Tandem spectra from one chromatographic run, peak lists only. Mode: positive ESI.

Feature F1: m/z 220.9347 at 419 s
            peak_mz  Relative intensity
            56.9654                   7
            57.0705                  11
            90.9771                 100
           174.9851                  14
           198.0009                   9

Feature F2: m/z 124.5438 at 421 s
            peak_mz  Relative intensity
            83.0609                 100
            84.0449                  13
            84.0559                  24
           107.0606                  33

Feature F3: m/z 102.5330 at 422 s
            peak_mz  Relative intensity
            56.9655                 100
            70.0132                  12
            79.0184                  36
            88.0235                  20

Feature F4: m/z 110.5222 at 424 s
            peak_mz  Relative intensity
            56.9655                   9
            60.0451                   4
            69.0454                   8
            72.9378                   8
            77.9992                  12
            87.0045                 100
            88.0047                  29
            88.0235                  10
            90.9481                   5
            96.0097                  12
            97.0099                  16
            99.0136                   8

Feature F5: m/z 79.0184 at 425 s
            peak_mz  Relative intensity
            61.0114                  23
            63.9984                  51
            66.5314                   4
            70.9844                   8
            79.0218                 100

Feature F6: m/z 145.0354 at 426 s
            peak_mz  Relative intensity
            62.9297                  36
            78.9977                   7
            84.9602                   8
            97.0079                  16
           103.9557                  12
           121.9663                  82
           122.0194                 100
           145.0351                  28

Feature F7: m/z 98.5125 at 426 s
            peak_mz  Relative intensity
            56.9655                 100
            57.0454                   9

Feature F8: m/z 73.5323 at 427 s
            peak_mz  Relative intensity
            56.0502                 100
            56.5967                  17
            57.0344                  29
            58.8381                  18
            68.6984                  18

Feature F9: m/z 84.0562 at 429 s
            peak_mz  Relative intensity
            56.0502                  68
            84.0560                 100

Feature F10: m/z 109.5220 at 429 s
            peak_mz  Relative intensity
            69.0454                   6
            72.9377                   5
            77.9992                  13
            86.0070                   5
            87.0045                 100
            96.0097                  11

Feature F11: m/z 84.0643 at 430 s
            peak_mz  Relative intensity
            56.0502                 100
            63.9202                   5

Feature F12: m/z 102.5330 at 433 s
            peak_mz  Relative intensity
            56.9655                 100
            70.0133                   7
            79.0184                  38
            88.0235                  19

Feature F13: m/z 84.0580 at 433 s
            peak_mz  Relative intensity
            56.0502                  62
            73.0433                   5
            84.0560                 100

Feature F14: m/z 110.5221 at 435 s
            peak_mz  Relative intensity
            56.9655                   8
            60.0450                   5
            69.0453                   7
            72.9377                   9
            77.9993                  11
            87.0045                 100
            88.0046                  26
            88.0235                  10
            90.9480                   4
            96.0097                   9
            97.0098                  13
            99.0138                   6

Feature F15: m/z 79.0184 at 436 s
            peak_mz  Relative intensity
            59.9978                   4
            61.0114                  25
            63.9985                  68
            71.3323                   7
            71.3356                   7
            74.3950                   5
            79.0217                 100

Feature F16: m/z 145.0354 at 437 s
            peak_mz  Relative intensity
            62.9297                  48
            84.9602                   4
            97.0080                   9
           103.9558                  10
           121.9662                 100
           122.0194                  63
           145.0351                  18

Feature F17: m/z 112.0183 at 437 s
            peak_mz  Relative intensity
            56.9655                  18
            68.0080                   5
            77.0134                  28
            83.0861                   5
            84.0811                   4
            88.0235                   5
            89.0023                 100
            95.0245                   7
            98.0077                  52
           100.0116                   7
           112.0181                  26

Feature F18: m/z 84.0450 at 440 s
            peak_mz  Relative intensity
            56.0502                  17
            69.9322                   1
            84.0449                 100

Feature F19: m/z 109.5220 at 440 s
            peak_mz  Relative intensity
            69.0455                   5
            72.9377                   4
            77.9993                  12
            86.0070                   4
            87.0045                 100
            96.0097                  11

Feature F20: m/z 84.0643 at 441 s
            peak_mz  Relative intensity
            56.0502                 100
            72.0738                   6

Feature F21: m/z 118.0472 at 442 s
            peak_mz  Relative intensity
            55.0550                  14
            58.0658                 100
            59.0736                  97
            72.0813                  89

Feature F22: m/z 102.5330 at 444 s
            peak_mz  Relative intensity
            56.9655                 100
            70.0132                  12
            79.0184                  36
            88.0236                  21

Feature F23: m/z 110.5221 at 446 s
            peak_mz  Relative intensity
            56.9655                   7
            69.0453                   9
            72.9376                   8
            77.9992                  11
            87.0044                 100
            88.0046                  35
            90.9480                   4
            96.0096                  11
            97.0099                  16
            99.0138                  10

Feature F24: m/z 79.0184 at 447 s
            peak_mz  Relative intensity
            54.9528                   3
            56.8735                   5
            60.5557                   3
            61.0113                  23
            63.9984                  62
            65.1727                   4
            79.0217                 100

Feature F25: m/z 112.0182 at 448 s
            peak_mz  Relative intensity
            56.9656                  10
            77.0134                  29
            79.9972                   5
            81.9795                   5
            86.0185                   7
            89.0024                 100
            98.0076                  78
           101.0117                   5
           112.0182                  19

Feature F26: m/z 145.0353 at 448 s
            peak_mz  Relative intensity
            62.9297                  41
           103.9558                  13
           121.9662                 100
           122.0192                  38
           145.0353                  10

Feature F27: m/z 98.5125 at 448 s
            peak_mz  Relative intensity
            56.9655                 100
            57.0454                  13

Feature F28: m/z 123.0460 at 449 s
            peak_mz  Relative intensity
            56.9654                  34
            65.9000                  14
            70.0132                  21
            71.0036                  68
            79.0184                 100
            88.0237                  71
            91.9735                  16
           118.0348                  15

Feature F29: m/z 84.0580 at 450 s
            peak_mz  Relative intensity
            56.0502                  46
            71.9069                   4
            84.0560                 100

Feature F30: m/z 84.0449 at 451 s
            peak_mz  Relative intensity
            56.0502                  22
            84.0449                 100

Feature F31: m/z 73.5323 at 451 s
            peak_mz  Relative intensity
            50.5561                  16
            56.0502                 100
            57.0341                  25
            68.9872                  15

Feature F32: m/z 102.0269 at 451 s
            peak_mz  Relative intensity
            56.9655                 100
            70.0131                  12
            79.0184                  43
            88.0235                  21

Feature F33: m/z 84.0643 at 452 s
            peak_mz  Relative intensity
            53.0447                   6
            54.9850                   6
            56.0502                 100

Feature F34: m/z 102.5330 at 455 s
            peak_mz  Relative intensity
            56.9655                 100
            70.0132                   9
            79.0184                  37
            88.0235                  18

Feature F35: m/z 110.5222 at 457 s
            peak_mz  Relative intensity
            69.0452                   8
            72.9376                   9
            77.9992                  11
            87.0044                 100
            88.0046                  47
            88.0234                   6
            90.9482                   6
            96.0096                  11
            97.0098                  25
            99.0138                   5

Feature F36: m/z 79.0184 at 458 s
            peak_mz  Relative intensity
            61.0113                  24
            62.0193                   4
            63.9984                  49
            68.5034                   3
            72.5023                   5
            79.0217                 100

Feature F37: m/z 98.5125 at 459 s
            peak_mz  Relative intensity
            56.9655                 100
            57.0454                  25
            70.0658                   8

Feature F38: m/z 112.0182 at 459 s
            peak_mz  Relative intensity
            56.9655                   7
            67.0548                   5
            71.9336                   7
            77.0133                   8
            79.9966                   7
            86.0185                   5
            88.0044                   7
            89.0023                 100
            98.0076                  67
           100.0123                   5
           112.0182                  22

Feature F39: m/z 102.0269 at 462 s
            peak_mz  Relative intensity
            56.9655                 100
            70.0131                   9
            79.0184                  43
            88.0235                  23

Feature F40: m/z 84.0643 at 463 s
            peak_mz  Relative intensity
            56.0502                 100

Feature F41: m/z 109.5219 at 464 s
            peak_mz  Relative intensity
            67.0549                   4
            69.0453                   7
            72.9378                   4
            77.9991                  14
            86.0068                   4
            87.0044                 100
            96.0096                  15
            98.0138                   7

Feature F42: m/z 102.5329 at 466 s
            peak_mz  Relative intensity
            56.9655                 100
            70.0131                  10
            79.0184                  43
            88.0234                  18

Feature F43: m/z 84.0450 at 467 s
            peak_mz  Relative intensity
            56.0503                  20
            84.0449                 100

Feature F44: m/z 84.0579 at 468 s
            peak_mz  Relative intensity
            56.0502                  60
            84.0560                 100

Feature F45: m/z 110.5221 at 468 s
            peak_mz  Relative intensity
            69.0452                  12
            72.9375                   7
            77.9993                  13
            87.0045                 100
            88.0046                  53
            90.9483                   4
            96.0095                  10
            97.0099                  29
            99.0140                   6

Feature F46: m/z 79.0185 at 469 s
            peak_mz  Relative intensity
            55.3787                   5
            57.8135                   4
            59.7278                   4
            61.0113                  25
            63.9984                  53
            70.7896                  10
            70.7933                  10
            76.5889                   4
            79.0218                 100

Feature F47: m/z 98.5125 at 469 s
            peak_mz  Relative intensity
            56.9655                 100
            57.0457                  25
            70.0656                   9

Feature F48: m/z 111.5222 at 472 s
            peak_mz  Relative intensity
            58.0799                   6
            83.0610                   7
            88.0046                 100
            89.0023                  32
            97.0098                  40
            98.0076                  27

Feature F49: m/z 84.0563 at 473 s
            peak_mz  Relative intensity
            56.0502                  56
            62.0324                   3
            84.0560                 100

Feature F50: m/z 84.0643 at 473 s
            peak_mz  Relative intensity
            56.0502                 100
            77.9218                   7

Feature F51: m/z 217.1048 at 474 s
            peak_mz  Relative intensity
            80.9484                  13
            90.9767                   2
           128.0612                   1
           186.2323                   1
           217.1043                 100

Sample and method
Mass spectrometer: Q Exactive Plus
Run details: extract: methanol/dichloromethane/ethyl acetate/acetonitrile 1:1:1:1; method: C18 reverse phase, positive mode, Q Exactive Plus; material: backyard soil; state: PA; setting: city: Etters
Title: Universtiy of Oklahoma USA soils 2019
Tags: soil, citizen science
MassIVE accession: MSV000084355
